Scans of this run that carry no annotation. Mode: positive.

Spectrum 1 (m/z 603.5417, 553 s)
**dominant (above 50% of base peak)** 603.542
**intermediate (10-50%)** 413.319 493.295 601.427
**minor (below 10%)** 97.101 133.090 161.121 177.115 219.066 219.169 227.959 257.082 282.283 284.257 298.911 316.245 325.292 375.203 381.774 397.304 417.242 418.262 426.286 474.788 488.378 509.797 581.369 595.421 595.906 596.397 600.321 600.474 601.364 601.510 601.925 601.957

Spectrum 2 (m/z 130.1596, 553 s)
**dominant (above 50% of base peak)** 130.161
**intermediate (10-50%)** 85.997 87.042 111.019 111.055 111.920 113.105 120.025
**minor (below 10%)** 110.882

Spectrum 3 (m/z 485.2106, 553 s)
**dominant (above 50% of base peak)** 254.100
**intermediate (10-50%)** 133.088 172.096 174.106 184.884 185.065 186.111 187.105 188.118 190.053 190.898 205.101 236.004 240.080 241.039 252.178 255.068 255.101 258.142 266.851 267.159 268.113 272.141 272.200 283.142 283.185 309.158 315.161 316.068 329.151 417.271 441.124 442.302 464.444 465.494 483.394

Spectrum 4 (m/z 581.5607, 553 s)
**dominant (above 50% of base peak)** 282.280 283.284 581.563
**intermediate (10-50%)** 172.098 173.100 197.226 210.103 219.216 255.230 258.819 263.242 265.158 284.274 297.041 297.286 325.213 325.319 326.302 327.231 329.243 343.331 344.336 352.214 370.297 411.106 411.149 439.180 441.295 462.279 469.173 503.341 531.374 543.166 562.546 573.406 579.348

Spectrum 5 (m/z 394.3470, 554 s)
**dominant (above 50% of base peak)** 394.346
**intermediate (10-50%)** 134.088 159.001 161.126 163.001 187.012 226.104 232.020 250.108 254.109 282.143 297.181 331.183 337.200 349.347 377.323
**minor (below 10%)** 90.962 90.981 95.086 99.118 140.967 168.086 170.996 172.095 173.012 173.132 189.024 197.070 226.954 243.940 263.268 277.060 301.281 307.949 322.259 335.193

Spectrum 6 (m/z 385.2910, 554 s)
**dominant (above 50% of base peak)** 385.293
**intermediate (10-50%)** 142.069 151.104 153.058 184.895 209.116 219.084 230.098 236.153 236.230 243.164 321.324 383.139 383.279 383.307 383.438
**minor (below 10%)** 151.187 167.041 184.104 207.108 229.808 251.168 253.879 254.091 258.186 327.109 329.230 338.347 339.342 341.238 366.368 368.112 368.975 369.227

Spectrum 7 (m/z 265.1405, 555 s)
**dominant (above 50% of base peak)** 265.140
**intermediate (10-50%)** 87.044 160.972 161.017 165.117 172.105 180.114 188.118 196.861 197.131 206.908 207.134 247.133 248.106
**minor (below 10%)** 199.231

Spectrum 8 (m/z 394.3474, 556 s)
**dominant (above 50% of base peak)** 394.347
**intermediate (10-50%)** 83.084 107.968 124.088 158.963 159.116 172.095 174.994 185.133 187.026 217.102 255.087 322.257 323.269 329.039 332.188 347.788 350.195 354.191 377.327 392.214 392.374
**minor (below 10%)** 164.918 175.150 180.090 187.045 211.144 226.951 276.131 295.132 324.905 325.163 358.232 376.182 376.220 378.321

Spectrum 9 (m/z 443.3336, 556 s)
**dominant (above 50% of base peak)** 443.334
**intermediate (10-50%)** 98.920 172.099 199.073 203.105 300.164 307.184 314.882 349.325 351.204 366.371 401.316 406.406 426.380 441.114 441.203 441.319
**minor (below 10%)** 124.037 138.903 184.887 202.106 203.026 213.997 216.926 236.933 244.167 296.188 298.258 304.988 312.312 358.224 359.188 395.863 410.371 425.252 441.396

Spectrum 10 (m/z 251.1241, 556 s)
**dominant (above 50% of base peak)** 251.128
**intermediate (10-50%)** 86.062 90.975 103.959 147.116 150.087 188.107 192.081 193.058 193.123 196.064 205.127 208.145 216.104 224.142 229.971 232.153 234.187 235.183

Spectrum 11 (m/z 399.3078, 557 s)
**dominant (above 50% of base peak)** 399.309
**intermediate (10-50%)** 172.101
**minor (below 10%)** 80.952 155.126 157.084 158.082 166.095 167.096 168.058 171.071 173.100 182.892 184.887 210.091 216.923 220.968 224.076 226.149 233.910 235.244 245.003 254.103 263.119 276.296 285.059 292.137 308.808 329.256 333.203 338.153 338.332 356.154 374.194 379.304 385.333 397.197

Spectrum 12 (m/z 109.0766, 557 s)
**dominant (above 50% of base peak)** 109.077
**intermediate (10-50%)** 99.510

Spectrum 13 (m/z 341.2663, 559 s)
**dominant (above 50% of base peak)** 341.266
**minor (below 10%)** 80.947 106.086 106.954 114.093 120.083 128.153 133.084 160.093 173.087 197.073 200.084 205.079 218.913 223.080 231.239 232.083 243.155 272.003 275.913 293.209 295.132 298.142 301.210 323.223 327.203 339.211 339.284 339.331 339.408

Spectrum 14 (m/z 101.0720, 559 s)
**dominant (above 50% of base peak)** 100.082 101.070
**intermediate (10-50%)** 100.508

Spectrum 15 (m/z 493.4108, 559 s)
**dominant (above 50% of base peak)** 98.983 125.084 172.087 234.147 254.104 263.103 264.001 268.117 283.182 289.138 327.037 383.255 396.234 412.218 422.399 455.316 478.473 491.297
**intermediate (10-50%)** 141.161 184.890 186.108 194.115 223.092 264.130 287.804 317.175 355.292 373.222 378.812 383.197 421.342 427.214 450.341 458.810 474.398 479.373

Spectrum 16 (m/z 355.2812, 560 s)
**dominant (above 50% of base peak)** 355.281
**intermediate (10-50%)** 353.267 353.350
**minor (below 10%)** 101.065 109.074 111.116 151.019 165.130 172.022 172.096 181.194 185.940 186.187 217.175 230.061 235.097 237.147 239.126 283.172 286.043 288.101 293.205 295.152 297.298 310.022 313.173 315.196 315.227 338.219 338.348 342.142 348.103 349.184 353.215 353.299

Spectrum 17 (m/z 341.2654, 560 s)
**dominant (above 50% of base peak)** 341.265
**intermediate (10-50%)** 113.086
**minor (below 10%)** 82.944 107.964 111.093 124.083 158.074 176.967 198.093 199.127 202.089 205.081 216.929 217.911 218.940 219.151 227.030 240.083 241.141 256.117 267.120 271.138 275.081 282.096 283.219 296.897 297.126 301.128 302.137 314.162 322.312 323.216 327.134 339.214 339.291 339.336

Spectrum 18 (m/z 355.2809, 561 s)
**dominant (above 50% of base peak)** 355.281
**minor (below 10%)** 127.091 135.008 155.089 156.143 172.105 175.004 184.984 206.153 211.133 216.929 217.088 218.922 226.164 226.963 228.136 241.104 242.136 252.159 272.157 288.952 289.090 294.122 297.136 301.080 310.133 311.216 313.067 313.961 314.113 315.238 319.111 324.321 353.151 353.196 353.358

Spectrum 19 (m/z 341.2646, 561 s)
**dominant (above 50% of base peak)** 341.265
**intermediate (10-50%)** 101.059 102.070 103.035 111.116 148.935 156.138 164.143 189.010 205.081 241.233 253.920 301.210
**minor (below 10%)** 107.966 109.074 112.082 119.151 161.060 174.067 228.124 231.862 237.057 254.088 260.880 267.162 272.151 273.168 283.158 286.207 324.078 339.175 339.247 339.291 339.330

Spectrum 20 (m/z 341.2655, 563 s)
**dominant (above 50% of base peak)** 341.267
**intermediate (10-50%)** 85.093 107.970 175.950 184.892 191.145 194.070 199.096 206.085 209.078 209.124 225.110 295.159 296.291 296.325 301.137 301.211 324.984 339.203 339.249 339.304 339.330
**minor (below 10%)** 216.915 339.315

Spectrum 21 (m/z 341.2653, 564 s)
**dominant (above 50% of base peak)** 341.264
**intermediate (10-50%)** 109.080 124.083 135.001 156.081 168.099 205.085 241.091 241.169 251.033 267.189 269.139 285.129 296.181 301.167 301.215 325.163 339.119 339.302
**minor (below 10%)** 160.083 175.952 206.899 254.871 272.174 273.159 284.290 293.212 305.172 339.163 339.254 339.346

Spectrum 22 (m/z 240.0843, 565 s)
**dominant (above 50% of base peak)** 172.099
**intermediate (10-50%)** 119.049 142.164 147.113 158.082 159.083 159.975 161.108 173.102 180.072 181.116 186.211 194.091 215.984 240.085
**minor (below 10%)** 87.042 206.868 224.064 238.248

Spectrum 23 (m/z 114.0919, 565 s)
**dominant (above 50% of base peak)** 114.092
**intermediate (10-50%)** 96.019

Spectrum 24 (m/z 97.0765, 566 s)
**dominant (above 50% of base peak)** 97.076
**intermediate (10-50%)** 96.923

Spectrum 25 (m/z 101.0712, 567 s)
**dominant (above 50% of base peak)** 101.072
**intermediate (10-50%)** 88.026 92.000

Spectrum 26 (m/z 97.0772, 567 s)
**dominant (above 50% of base peak)** 97.077
**intermediate (10-50%)** 96.042 96.056

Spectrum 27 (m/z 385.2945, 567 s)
**dominant (above 50% of base peak)** 385.293
**intermediate (10-50%)** 88.051 135.001 161.136 171.030 172.069 172.096 189.136 191.071 215.083 225.107 228.968 242.133 267.114 283.185 293.025 309.203 315.182 316.991 325.153 338.340 342.319 346.222 347.181 359.064 381.343 383.280 383.440
**minor (below 10%)** 165.089 174.198 238.217 259.149 317.200 329.007 344.128 383.322

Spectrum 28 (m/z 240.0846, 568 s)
**dominant (above 50% of base peak)** 172.097 240.084
**intermediate (10-50%)** 87.042 90.977 95.086 112.074 142.157 158.080 172.129 174.106 181.119 186.222 187.002 215.996 238.122
**minor (below 10%)** 128.958 172.220 172.802 175.012

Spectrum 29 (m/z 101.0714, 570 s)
**dominant (above 50% of base peak)** 101.072
**intermediate (10-50%)** 100.514 101.033 101.109

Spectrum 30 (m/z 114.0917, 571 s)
**dominant (above 50% of base peak)** 114.090
**intermediate (10-50%)** 113.070 114.035 114.063
**minor (below 10%)** 113.103

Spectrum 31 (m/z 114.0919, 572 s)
**dominant (above 50% of base peak)** 114.092
**intermediate (10-50%)** 113.069 113.086 113.108 113.143

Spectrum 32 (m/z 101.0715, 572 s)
**dominant (above 50% of base peak)** 100.088 101.072

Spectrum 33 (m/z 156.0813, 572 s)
**dominant (above 50% of base peak)** 156.081
**intermediate (10-50%)** 87.102 98.099 111.095 114.059
**minor (below 10%)** 82.063 137.069 138.095

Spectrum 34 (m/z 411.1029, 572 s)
**dominant (above 50% of base peak)** 411.102
**intermediate (10-50%)** 81.073 93.065 95.088 111.112 119.088 121.104 127.143 137.132 150.138 163.147 168.084 174.077 184.893 185.133 186.111 196.003 209.113 217.084 229.203 231.097 233.236 236.976 245.220 257.231 271.245 273.251 274.122 280.912 285.267 331.141 353.323 378.328 381.056 396.076 409.382

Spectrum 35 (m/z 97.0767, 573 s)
**dominant (above 50% of base peak)** 97.076
**intermediate (10-50%)** 96.569

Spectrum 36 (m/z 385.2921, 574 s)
**dominant (above 50% of base peak)** 385.290
**intermediate (10-50%)** 107.086 242.941 366.200 383.275 383.346
**minor (below 10%)** 153.078 155.196 167.044 187.148 188.093 190.083 191.063 196.872 218.925 244.117 246.143 247.239 254.098 295.285 312.287 315.196 317.204 320.149 324.325 332.217 338.343 339.093 339.350 343.176 345.135 349.135 367.270 383.154 383.216 383.314

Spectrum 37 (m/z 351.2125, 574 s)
**dominant (above 50% of base peak)** 351.211
**intermediate (10-50%)** 83.066 90.976 119.062 123.946 148.108 151.099 158.960 162.061 198.185 213.113 216.914 219.096 224.070 224.195 226.942 245.102 271.161 304.804 306.193 308.260 321.314 333.198 333.305 334.140 349.196
**minor (below 10%)** 112.938 213.203 240.083 304.262 305.248 317.207 349.232

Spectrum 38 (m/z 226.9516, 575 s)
**dominant (above 50% of base peak)** 90.977 158.961
**intermediate (10-50%)** 83.088 91.983 114.978 130.085 140.996 142.995 143.955 145.956 158.082 161.967 181.047 186.100 199.116 210.097 214.122
**minor (below 10%)** 112.053

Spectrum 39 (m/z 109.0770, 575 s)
**dominant (above 50% of base peak)** 109.076
**intermediate (10-50%)** 80.943

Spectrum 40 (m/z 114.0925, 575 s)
**dominant (above 50% of base peak)** 114.092
**intermediate (10-50%)** 113.074 113.113 114.070

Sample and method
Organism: Homo sapiens
MS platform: maXis
Preparation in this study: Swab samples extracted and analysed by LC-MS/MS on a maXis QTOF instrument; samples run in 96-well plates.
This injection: material: skin of right hand
Title: Amazon skin and environmental samples
Tags: Amazon, skin, environment
